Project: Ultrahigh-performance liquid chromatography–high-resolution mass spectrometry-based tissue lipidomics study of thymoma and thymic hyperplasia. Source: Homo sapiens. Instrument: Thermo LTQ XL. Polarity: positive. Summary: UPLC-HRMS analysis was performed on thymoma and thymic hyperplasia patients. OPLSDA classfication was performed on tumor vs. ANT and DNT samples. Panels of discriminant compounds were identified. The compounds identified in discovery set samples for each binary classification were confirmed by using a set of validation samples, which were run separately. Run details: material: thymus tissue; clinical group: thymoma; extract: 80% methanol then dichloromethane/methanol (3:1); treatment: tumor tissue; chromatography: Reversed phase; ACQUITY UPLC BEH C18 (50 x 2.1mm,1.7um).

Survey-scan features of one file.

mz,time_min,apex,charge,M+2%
703.605,6.21,3.3e5,1,10
703.627,6.21,1.6e5,1,12
536.504,6.25,3.4e5,1,3
703.619,6.25,1.5e5,-,-
748.529,6.30,6.5e5,1,6
764.526,6.31,4.5e6,1,6
782.644,6.33,1.6e5,1,17
782.621,6.34,2.3e5,1,22
782.511,6.34,1.9e5,1,14
729.591,6.35,2.3e5,1,8
804.549,6.35,1.3e5,1,-
782.572,6.37,7.9e7,1,13
783.601,6.40,2.5e5,1,26
722.512,6.40,1.8e5,1,9
783.616,6.41,1.5e5,1,14
790.538,6.43,1.1e6,1,8
782.539,6.43,4.3e5,1,-
808.550,6.43,1.4e5,1,-
808.587,6.46,3.2e7,1,14
808.610,6.49,2.4e5,-,-
808.625,6.49,1.7e5,1,13
732.556,6.50,1.4e7,1,10
928.590,6.50,4.8e5,1,12
808.552,6.53,1.3e5,1,-
790.576,6.54,3.3e6,1,6
816.588,6.60,2.2e5,1,13
834.602,6.63,2.2e6,1,8
758.504,6.63,1.7e5,1,-
758.636,6.65,2.8e5,1,15
758.528,6.65,2.4e5,1,24
758.496,6.65,1.5e5,1,18
758.573,6.68,9.5e7,1,12
168.462,6.68,2.5e5,-,-
168.574,6.68,2.2e5,-,-
759.623,6.68,1.3e5,1,14
836.543,6.69,9.3e5,1,11
758.674,6.72,1.3e5,1,-
758.612,6.73,4.5e5,-,-
759.605,6.73,1.9e5,1,-
784.549,6.75,2.0e5,1,12
700.573,6.78,3.2e5,-,-
785.626,6.78,1.3e5,-,-
784.586,6.81,4.7e7,1,13
785.567,6.82,1.9e5,-,-
784.623,6.85,2.4e5,-,-
740.525,6.86,3.4e6,1,6
854.574,6.86,4.8e5,1,12
759.553,6.86,1.7e5,-,-
705.591,6.88,2.5e6,1,5
100.512,6.88,2.5e5,-,-
784.627,6.89,1.8e5,-,-
905.596,6.94,3.4e6,1,3
818.605,6.94,1.2e6,1,8
100.623,6.94,1.8e5,-,-
904.594,6.98,6.9e6,-,-
766.541,6.98,3.0e6,1,7
690.543,6.98,4.0e5,1,6
100.512,6.98,4.0e5,-,-
796.583,7.00,1.4e5,1,11
930.605,7.00,1.4e5,-,-
812.606,7.02,7.5e5,-,-
758.546,7.05,2.4e5,-,-
720.555,7.11,2.1e6,1,5
766.575,7.13,1.5e7,1,11
748.531,7.14,7.1e6,1,8
717.591,7.14,6.9e5,1,6
784.610,7.16,2.9e5,-,-
784.555,7.16,2.5e5,1,13
766.599,7.16,1.3e5,1,-
784.542,7.17,1.7e5,1,19
792.591,7.23,4.2e6,1,8
716.524,7.24,2.2e6,1,6
774.545,7.26,2.2e6,1,7
812.544,7.27,1.2e6,-,-
839.561,7.27,1.7e5,-,-
746.572,7.29,1.7e6,1,5
692.559,7.29,1.4e5,1,-
810.602,7.30,1.3e7,1,12
121.122,7.30,2.4e5,-,-
796.586,7.33,1.7e6,1,7
813.546,7.33,4.9e5,-,-
838.558,7.33,3.7e5,-,-
742.541,7.35,2.5e6,1,6
610.185,7.35,1.4e6,1,22
716.560,7.35,1.4e6,1,4
880.591,7.35,8.3e5,1,9
784.624,7.35,1.5e5,-,-
822.599,7.38,1.5e5,1,15
818.605,7.43,5.2e5,1,-
800.557,7.45,1.6e5,1,-
768.592,7.49,9.5e6,1,10
837.619,7.51,7.3e5,1,4
794.607,7.52,1.1e7,1,11
742.577,7.52,6.9e6,1,8
121.122,7.57,2.3e5,-,-
820.621,7.58,3.8e5,1,9
718.576,7.64,3.7e5,1,8
788.545,7.66,1.5e6,1,6
772.587,7.69,4.1e6,1,7
798.600,7.70,2.9e5,1,11
834.603,7.73,1.3e7,1,-
860.615,7.73,2.5e5,1,9
836.613,7.77,2.4e6,-,-
724.530,7.79,1.8e7,1,10
680.482,7.82,5.6e6,1,9
663.454,7.82,7.2e5,1,-
780.590,7.83,2.0e5,1,-
708.512,7.85,3.0e5,-,-
744.592,7.88,2.3e6,1,6
750.545,7.89,1.0e7,1,11
837.619,7.89,6.8e5,-,-
768.556,7.89,4.3e5,1,7
906.608,7.91,1.7e6,1,8
770.605,7.96,1.9e6,1,5
754.538,7.96,2.0e5,1,-
384.347,7.98,1.3e6,1,2
102.127,7.99,2.5e5,1,-
768.591,8.02,5.6e6,1,-
1076.031,8.02,2.1e5,1,22
704.560,8.02,1.5e5,1,-
538.520,8.04,6.9e6,1,5
520.508,8.04,4.1e5,1,-
121.122,8.04,2.2e5,-,-
734.532,8.08,1.7e5,1,-
776.558,8.11,6.8e5,1,9
734.629,8.11,1.8e5,1,-
734.522,8.11,1.3e5,1,-
734.572,8.16,6.1e7,1,11
735.543,8.16,1.4e5,1,-
734.549,8.20,3.0e5,-,-
734.608,8.21,2.7e5,1,-
814.560,8.23,1.5e6,1,-
731.610,8.24,4.5e6,1,6
760.556,8.26,4.3e5,1,15
700.528,8.26,3.8e5,1,-
760.541,8.26,2.1e5,1,-
761.554,8.26,1.9e5,1,-
760.641,8.26,1.5e5,1,-
760.523,8.27,1.7e5,1,-
760.588,8.30,7.2e7,1,13
760.566,8.35,6.1e5,-,-
810.567,8.37,2.2e5,1,-
760.630,8.37,1.8e5,-,-
792.555,8.39,2.8e6,1,7
760.533,8.39,1.8e5,1,-
726.546,8.39,1.3e5,1,-
760.620,8.40,3.9e5,1,12
811.631,8.40,1.3e5,-,-
810.603,8.42,4.0e7,1,-
813.609,8.43,7.2e5,-,-
770.605,8.45,2.1e5,1,16
836.617,8.46,3.4e6,1,9
810.560,8.46,1.8e5,1,19
738.544,8.52,3.0e5,1,9
796.621,8.53,1.6e5,1,23
538.519,8.56,6.1e5,1,-
932.621,8.56,1.4e5,1,-
818.604,8.62,3.0e5,1,8
760.557,8.62,2.6e5,-,-
734.550,8.62,2.0e5,1,-
794.604,8.64,4.4e5,1,-
906.606,8.65,1.4e5,1,-
813.620,8.71,2.7e6,1,3
786.555,8.72,1.5e5,1,-
726.545,8.75,4.5e5,1,9
786.531,8.77,1.7e5,1,-
786.701,8.77,1.3e5,1,-
786.674,8.78,3.0e5,1,-
786.651,8.78,2.6e5,1,13
786.548,8.78,2.3e5,-,-
786.525,8.78,2.2e5,1,-
787.678,8.78,1.4e5,-,-
786.603,8.83,8.6e7,1,13
787.567,8.84,2.3e5,1,-
786.640,8.85,6.7e5,1,13
786.573,8.85,5.0e5,1,13
786.687,8.87,1.8e5,-,-
786.628,8.88,5.4e5,1,16
786.552,8.88,2.9e5,-,-
760.566,8.90,1.6e5,-,-
738.544,8.94,8.0e5,1,6
748.586,8.96,4.0e5,-,-
840.573,8.96,2.4e5,-,-
718.540,9.00,1.2e6,1,6
786.565,9.03,2.8e5,-,-
768.524,9.03,1.5e5,1,-
768.591,9.06,1.5e5,1,-
768.557,9.13,2.6e7,1,12
794.569,9.13,1.3e6,1,8
796.620,9.13,2.7e5,1,14
771.564,9.15,3.2e5,-,-
882.606,9.16,3.8e5,1,12
786.564,9.23,1.8e5,-,-
718.577,9.26,1.1e7,1,9
684.204,9.32,1.3e6,1,29
776.562,9.39,5.6e6,1,8
820.619,9.39,2.1e5,-,-
744.591,9.41,3.1e6,1,6
794.607,9.41,2.8e6,1,7
748.587,9.42,9.7e5,1,7
